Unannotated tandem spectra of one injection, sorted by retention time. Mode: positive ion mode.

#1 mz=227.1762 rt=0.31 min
strong (>30%): 100.1115 209.1644 227.1748
weak (<5%): 109.1004 167.0698 181.0853 191.1059 199.0736 199.1110 209.0803

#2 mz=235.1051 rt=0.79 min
strong (>30%): 151.0383 235.1040
medium (5-30%): 111.0529 131.9735 217.1201
weak (<5%): 113.9624 175.0736 175.1107 217.0844 217.1568

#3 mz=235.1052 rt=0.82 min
strong (>30%): 151.0384 235.1038
medium (5-30%): 111.0531 227.0120
weak (<5%): 189.1267 193.1220 199.0180 217.0852 217.1224 217.1584

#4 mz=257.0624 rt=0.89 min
strong (>30%): 257.0618
medium (5-30%): 239.1044
weak (<5%): 75.9356 193.0502 211.0740 211.1113 215.1062 229.1214 239.0696 239.1419

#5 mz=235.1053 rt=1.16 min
strong (>30%): 151.0383 235.1057
medium (5-30%): 111.0530
weak (<5%): 189.0905 217.1009 217.1188 217.1580

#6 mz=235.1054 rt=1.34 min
strong (>30%): 151.0384 235.1062
medium (5-30%): 111.0531
weak (<5%): 175.0748 175.1114 217.0153 217.0998 217.1225 217.1586

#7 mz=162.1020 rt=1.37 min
strong (>30%): 162.1022
weak (<5%): 114.0462 126.0461 134.0596 134.0963 138.0463 138.9851 142.0407 150.0461 156.0567

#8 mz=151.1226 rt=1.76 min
strong (>30%): 151.1221
weak (<5%): 95.0849 105.0693 109.0643 120.0883 123.0433 123.0799 133.0642

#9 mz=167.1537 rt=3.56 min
strong (>30%): 167.1536
medium (5-30%): 167.0592 167.0711
weak (<5%): 167.0846 167.1179

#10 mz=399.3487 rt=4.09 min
strong (>30%): 182.1895

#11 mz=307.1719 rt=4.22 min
strong (>30%): 185.1358 307.1724
medium (5-30%): 186.1391

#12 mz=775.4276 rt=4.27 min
strong (>30%): 775.4260

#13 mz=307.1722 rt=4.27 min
strong (>30%): 185.1358 307.1725
medium (5-30%): 186.1391

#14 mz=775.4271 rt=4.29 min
strong (>30%): 775.4258
weak (<5%): 775.6029

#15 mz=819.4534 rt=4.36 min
strong (>30%): 819.4523
weak (<5%): 819.6445

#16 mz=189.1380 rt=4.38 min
strong (>30%): 189.1380
weak (<5%): 161.0593 161.0956

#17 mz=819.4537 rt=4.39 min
strong (>30%): 819.4536

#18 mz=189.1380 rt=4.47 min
strong (>30%): 189.1379
weak (<5%): 147.0800 161.0594 161.0952

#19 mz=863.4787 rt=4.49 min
strong (>30%): 863.4788
weak (<5%): 863.6229 863.6866

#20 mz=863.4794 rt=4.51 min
strong (>30%): 863.4780

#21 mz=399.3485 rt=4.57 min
strong (>30%): 182.1895
medium (5-30%): 247.1031 263.0788 381.1759

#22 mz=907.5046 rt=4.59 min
strong (>30%): 907.5042
weak (<5%): 907.6564 907.7262

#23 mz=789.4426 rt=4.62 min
strong (>30%): 789.4427

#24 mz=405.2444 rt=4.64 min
strong (>30%): 405.2448
weak (<5%): 404.2332 405.2063

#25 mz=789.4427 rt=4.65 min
strong (>30%): 789.4422
weak (<5%): 789.5652 789.6238

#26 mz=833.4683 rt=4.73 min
strong (>30%): 833.4685

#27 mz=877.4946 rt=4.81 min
strong (>30%): 877.4937

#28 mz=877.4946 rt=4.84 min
strong (>30%): 877.4937
weak (<5%): 729.2427

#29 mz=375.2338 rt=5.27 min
strong (>30%): 375.2335
medium (5-30%): 374.2221

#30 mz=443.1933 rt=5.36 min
strong (>30%): 259.0841 277.0946
medium (5-30%): 443.1911
weak (<5%): 295.1050

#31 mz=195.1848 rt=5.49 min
strong (>30%): 195.1850
medium (5-30%): 195.0671 195.0903
weak (<5%): 194.0961 195.1034

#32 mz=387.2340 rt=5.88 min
strong (>30%): 387.2342

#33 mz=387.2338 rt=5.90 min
strong (>30%): 387.2341

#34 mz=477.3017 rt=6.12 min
strong (>30%): 477.3019
weak (<5%): 459.2516

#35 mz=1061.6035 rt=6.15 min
strong (>30%): 551.3012 609.3433 1061.6016
medium (5-30%): 475.2500 493.2594 533.2918 552.3035 591.3343 610.3487 667.3824

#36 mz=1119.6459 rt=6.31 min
strong (>30%): 551.3024 1119.6423
medium (5-30%): 493.2609 533.2950 552.3063 591.3302 592.3390 609.3436 610.3419 667.3800

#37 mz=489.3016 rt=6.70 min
strong (>30%): 489.3013

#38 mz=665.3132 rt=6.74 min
strong (>30%): 665.3113
medium (5-30%): 545.3637
weak (<5%): 546.3680

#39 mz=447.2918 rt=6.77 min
strong (>30%): 446.2792 447.2920

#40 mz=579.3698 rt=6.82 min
strong (>30%): 579.3699
weak (<5%): 184.0727 561.3231

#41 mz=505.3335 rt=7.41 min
strong (>30%): 505.3312
medium (5-30%): 504.3206

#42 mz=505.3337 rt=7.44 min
strong (>30%): 504.3208 505.3318

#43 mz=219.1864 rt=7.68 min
strong (>30%): 219.1866
medium (5-30%): 219.0791 219.1003 219.1349
weak (<5%): 218.0948

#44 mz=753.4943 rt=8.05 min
strong (>30%): 753.4935

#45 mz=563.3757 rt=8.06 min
strong (>30%): 562.3626 563.3737

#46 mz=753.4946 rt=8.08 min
strong (>30%): 753.4943

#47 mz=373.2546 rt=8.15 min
strong (>30%): 373.2542
weak (<5%): 205.0496

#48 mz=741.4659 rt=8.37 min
strong (>30%): 741.4664
medium (5-30%): 681.4423 682.4482
weak (<5%): 663.4310 723.4560

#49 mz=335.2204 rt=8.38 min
strong (>30%): 335.2177
weak (<5%): 135.1164 201.1636 261.1111 271.2052 293.1166 299.2000 317.2150 317.2411 330.0079

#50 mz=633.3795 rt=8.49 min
strong (>30%): 561.3577 633.3785
weak (<5%): 562.3616

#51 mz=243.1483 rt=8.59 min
strong (>30%): 243.1484
weak (<5%): 145.1011 159.1166 187.1117 201.0903 215.0685 215.1045 225.0902 225.1264 233.0385

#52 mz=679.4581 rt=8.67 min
strong (>30%): 679.4575

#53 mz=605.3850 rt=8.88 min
strong (>30%): 605.3849

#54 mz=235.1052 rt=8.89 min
strong (>30%): 151.0385 235.1053
medium (5-30%): 111.0531

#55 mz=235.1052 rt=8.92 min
strong (>30%): 151.0384 235.1052
medium (5-30%): 111.0530
weak (<5%): 152.0417

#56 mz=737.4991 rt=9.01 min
strong (>30%): 737.4988

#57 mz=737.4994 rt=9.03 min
strong (>30%): 737.4998
weak (<5%): 737.6130 737.6629

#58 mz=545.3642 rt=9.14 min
strong (>30%): 545.3643
weak (<5%): 503.3180

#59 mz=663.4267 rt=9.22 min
strong (>30%): 663.4249

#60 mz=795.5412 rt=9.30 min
strong (>30%): 795.5416

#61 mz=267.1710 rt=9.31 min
strong (>30%): 267.1729
medium (5-30%): 211.1104 225.1267 233.0381 239.1052 243.0220 247.0164 255.0220 261.0337
weak (<5%): 225.0909

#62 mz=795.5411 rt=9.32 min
strong (>30%): 795.5414

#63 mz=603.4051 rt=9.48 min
strong (>30%): 603.4055
weak (<5%): 561.3597

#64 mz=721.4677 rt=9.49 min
strong (>30%): 721.4679
weak (<5%): 721.6266

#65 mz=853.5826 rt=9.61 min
strong (>30%): 853.5822

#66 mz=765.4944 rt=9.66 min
strong (>30%): 765.4935

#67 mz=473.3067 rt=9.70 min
strong (>30%): 473.3058
weak (<5%): 415.3029

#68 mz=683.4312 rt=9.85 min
strong (>30%): 683.4310

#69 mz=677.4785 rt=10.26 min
strong (>30%): 677.4778

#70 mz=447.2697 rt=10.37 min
strong (>30%): 447.2694
weak (<5%): 321.1295

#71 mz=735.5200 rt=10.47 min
strong (>30%): 735.5203
weak (<5%): 735.6315 735.6832

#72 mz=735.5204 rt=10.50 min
strong (>30%): 735.5200
weak (<5%): 735.6314 735.6829

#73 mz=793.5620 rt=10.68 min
strong (>30%): 793.5611
weak (<5%): 792.5447

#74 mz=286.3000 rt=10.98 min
strong (>30%): 286.3003
weak (<5%): 88.0758 266.0704 283.0532

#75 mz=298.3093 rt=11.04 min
strong (>30%): 298.0768 298.3088
medium (5-30%): 298.1559 298.2195 298.2753
weak (<5%): 297.0628 298.1257 298.3441

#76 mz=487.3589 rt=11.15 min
strong (>30%): 487.3580
medium (5-30%): 486.3829

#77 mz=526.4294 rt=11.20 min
strong (>30%): 151.9449

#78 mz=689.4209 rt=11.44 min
strong (>30%): 689.4293
medium (5-30%): 89.0595 133.0850 263.1987 363.2141 432.5245 590.7556 598.8571 623.6827 653.4366

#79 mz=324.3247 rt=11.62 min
strong (>30%): 324.3242
weak (<5%): 60.0482 122.9478 132.9342 133.9455 142.1321 161.9667 287.9989 289.0040 301.0063

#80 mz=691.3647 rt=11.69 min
strong (>30%): 691.3636
weak (<5%): 364.6598 571.4135 572.4197

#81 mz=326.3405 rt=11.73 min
strong (>30%): 326.3401
medium (5-30%): 326.1051 326.2886
weak (<5%): 325.0905 326.0128 326.1857 326.3734

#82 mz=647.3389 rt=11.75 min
strong (>30%): 647.3382
weak (<5%): 517.3809 527.3888 528.3890

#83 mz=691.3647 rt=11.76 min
strong (>30%): 691.3642
weak (<5%): 160.1307 211.0937 435.2304 481.3827 503.3668 505.3478 571.4150 572.4144

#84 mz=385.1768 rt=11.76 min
strong (>30%): 385.1766
weak (<5%): 367.3317

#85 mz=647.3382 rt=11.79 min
strong (>30%): 647.3333
weak (<5%): 161.1569 238.2773 321.2385 363.1754 475.3371 527.3889 528.3923 567.3804

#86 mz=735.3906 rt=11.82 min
strong (>30%): 735.3891
weak (<5%): 54.0249 71.0852 127.8793 283.2599 284.2646 311.2933 419.2343 506.5788 615.4360

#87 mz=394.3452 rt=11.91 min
strong (>30%): 394.3441
medium (5-30%): 383.9984
weak (<5%): 80.8919 93.9949 116.1320 180.9821 296.8040 321.1793 376.3033 385.0034

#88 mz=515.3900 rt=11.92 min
strong (>30%): 515.3875
medium (5-30%): 515.4423
weak (<5%): 514.4341 515.2557

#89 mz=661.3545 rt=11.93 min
strong (>30%): 661.3540
weak (<5%): 169.9244 199.0660 307.1839 321.2361 420.2762 489.3479 541.4059 581.3922 613.7827

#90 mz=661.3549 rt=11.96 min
strong (>30%): 661.3541
weak (<5%): 56.0213 161.0782 321.2397 322.1526 333.2451 349.2325 392.1692 541.4047 581.3964

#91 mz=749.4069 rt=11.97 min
strong (>30%): 749.4050
medium (5-30%): 385.1770 386.1807 387.1753
weak (<5%): 67.9169 143.9888 271.9847 397.8739 491.4376 629.4496

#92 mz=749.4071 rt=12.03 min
strong (>30%): 749.4039
medium (5-30%): 385.1757 386.1807 387.1784
weak (<5%): 60.0764 243.7252 302.1805 348.0703 538.2411 657.2962

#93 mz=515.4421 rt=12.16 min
strong (>30%): 515.4492
weak (<5%): 95.0855 112.9341 122.1285 123.1159 155.1337 310.7180 410.2777 457.4027 470.6864

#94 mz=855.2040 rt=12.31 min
strong (>30%): 855.2017
medium (5-30%): 626.7136
weak (<5%): 112.8658 119.8852 159.0013 265.1898 267.2411 395.4357 415.8532 427.3725

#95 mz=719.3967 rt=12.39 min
strong (>30%): 719.3931
weak (<5%): 100.8567 274.9698 316.9763 357.1436 385.1737 593.7163 599.4396 612.8409 694.4611

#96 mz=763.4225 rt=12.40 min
strong (>30%): 763.4190
weak (<5%): 172.0497 182.8371 216.1559 356.9023 385.1772 399.1908 401.1903 683.8535 735.4663

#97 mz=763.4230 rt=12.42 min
strong (>30%): 109.9848 137.9918 385.1785 404.6808 431.3219 445.4128 479.2577 559.7151 648.3081 679.2602

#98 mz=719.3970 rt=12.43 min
strong (>30%): 719.3865
medium (5-30%): 211.0923 357.1451 385.1754 435.2321 533.3746
weak (<5%): 109.9027 185.0279 209.1133 320.7471

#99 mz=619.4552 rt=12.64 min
strong (>30%): 195.0984 363.2129 425.3611 489.3487
medium (5-30%): 123.1153 209.1135 335.1796 341.2307 447.3426 530.3692

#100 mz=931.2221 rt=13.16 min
strong (>30%): 931.2197
medium (5-30%): 183.9234 571.6594 576.2117
weak (<5%): 70.0513 306.3506 323.3827 427.3015 694.7064 791.6218

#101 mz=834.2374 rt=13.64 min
strong (>30%): 167.0548 239.0940 299.0606 301.0587 355.0686 356.0710 357.0663
medium (5-30%): 91.0569 225.0415 359.0269

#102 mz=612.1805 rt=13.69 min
strong (>30%): 91.0568 239.0941 299.0607 301.0580 355.0684 356.0692 357.0666
medium (5-30%): 167.0549 241.0910 375.0764

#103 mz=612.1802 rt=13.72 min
strong (>30%): 91.0567 167.0547 239.0939 299.0604 301.0580 355.0682 356.0689 357.0659
medium (5-30%): 241.0910 420.9910

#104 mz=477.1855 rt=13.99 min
strong (>30%): 449.1631
medium (5-30%): 411.1264 431.1528 454.1685 472.1794

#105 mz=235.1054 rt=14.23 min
strong (>30%): 151.0384 235.1062
medium (5-30%): 111.0531
weak (<5%): 131.9736 189.0906 189.1264 211.9281 217.1220 217.1574 226.8923

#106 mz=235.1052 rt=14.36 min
strong (>30%): 151.0384 235.1064
medium (5-30%): 111.0531
weak (<5%): 217.1218 217.1577

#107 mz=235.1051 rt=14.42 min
strong (>30%): 151.0383 235.1060
medium (5-30%): 111.0530
weak (<5%): 217.1207 217.1577

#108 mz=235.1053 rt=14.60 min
strong (>30%): 151.0384 235.1062
medium (5-30%): 111.0531
weak (<5%): 217.1229 217.1584

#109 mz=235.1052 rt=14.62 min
strong (>30%): 151.0385 235.1063
medium (5-30%): 111.0531
weak (<5%): 193.1219 217.1217 217.1586

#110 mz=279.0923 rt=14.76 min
strong (>30%): 279.0926
weak (<5%): 108.0669 205.1201 219.0556 219.1007 261.1111 261.1459 261.1838 261.2218 273.9176

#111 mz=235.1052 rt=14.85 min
strong (>30%): 151.0383 235.1061
medium (5-30%): 111.0530
weak (<5%): 175.1106 189.0911 189.1267 217.1215 217.1587

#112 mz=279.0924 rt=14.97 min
strong (>30%): 279.0926
weak (<5%): 79.0444 88.9596 109.1001 131.0850 149.0229 219.0561 233.1490 261.1473 273.9189

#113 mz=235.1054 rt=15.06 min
strong (>30%): 151.0384 235.1058
medium (5-30%): 111.0531
weak (<5%): 175.1115 217.1200 217.1577

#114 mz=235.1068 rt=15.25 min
strong (>30%): 151.0382 235.1041
medium (5-30%): 111.0530 189.0901 207.0996 217.0853 217.1568
weak (<5%): 175.0739 175.1473 217.1201

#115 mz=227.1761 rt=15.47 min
strong (>30%): 100.1115 209.1640 227.1746
weak (<5%): 199.0739

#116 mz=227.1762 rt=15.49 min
strong (>30%): 100.1115 209.1642 227.1747
weak (<5%): 199.0727

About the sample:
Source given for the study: environmental samples
Mass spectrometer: LTQ Orbitrap Elite
Sample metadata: material: sea spray aerosol on filter
Dataset: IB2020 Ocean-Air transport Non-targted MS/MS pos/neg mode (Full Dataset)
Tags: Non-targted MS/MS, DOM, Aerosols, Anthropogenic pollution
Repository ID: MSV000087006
